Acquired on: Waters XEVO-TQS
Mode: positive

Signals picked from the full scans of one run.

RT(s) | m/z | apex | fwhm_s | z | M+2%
540 | 388.971 | 1.9e7 | 64 | - | -
540 | 389.355 | 1.7e7 | 61 | - | -
540 | 361.705 | 1.7e7 | 83 | - | -
540 | 227.614 | 1.6e7 | 61 | - | -
541 | 386.795 | 1.3e8 | 86 | - | -
541 | 387.307 | 1.3e8 | 85 | - | -
541 | 387.563 | 8.7e7 | 67 | - | -
541 | 387.755 | 6.9e7 | 61 | - | -
541 | 388.011 | 6.8e7 | 65 | - | -
541 | 358.569 | 5.2e7 | 88 | - | -
541 | 360.937 | 3.9e7 | 91 | - | -
541 | 358.249 | 2.9e7 | 88 | - | -
541 | 388.843 | 2.1e7 | 71 | - | -
541 | 388.907 | 1.8e7 | 67 | - | -
541 | 358.185 | 1.5e7 | 39 | - | -
541 | 228.574 | 1.5e7 | 39 | - | -
541 | 389.419 | 1.4e7 | 26 | - | -
542 | 343.143 | 7.3e7 | 58 | - | -
542 | 343.336 | 6.5e7 | 53 | - | -
542 | 343.399 | 6.2e7 | 50 | - | -
542 | 342.759 | 6.2e7 | 63 | - | -
542 | 241.631 | 6.1e7 | 76 | - | -
542 | 343.464 | 4.6e7 | 53 | - | -
542 | 241.567 | 3.6e7 | 59 | - | -
542 | 361.129 | 2.6e7 | 89 | - | -
542 | 331.047 | 2.5e7 | 71 | - | -
542 | 389.035 | 2.3e7 | 56 | - | -
542 | 331.239 | 2.3e7 | 67 | - | -
542 | 343.719 | 2.0e7 | 64 | - | -
542 | 361.641 | 2.0e7 | 76 | - | -
542 | 331.367 | 1.8e7 | 73 | - | -
542 | 391.915 | 1.6e7 | 29 | - | -
542 | 243.423 | 1.5e7 | 43 | - | -
542 | 831.887 | 1.5e7 | 6 | - | -
542 | 487.475 | 1.3e7 | 12 | - | -
543 | 487.667 | 9.1e7 | 18 | - | -
543 | 241.759 | 8.0e7 | 66 | - | -
543 | 487.603 | 7.9e7 | 18 | - | -
543 | 242.463 | 5.8e7 | 77 | - | -
543 | 489.203 | 4.2e7 | 18 | - | -
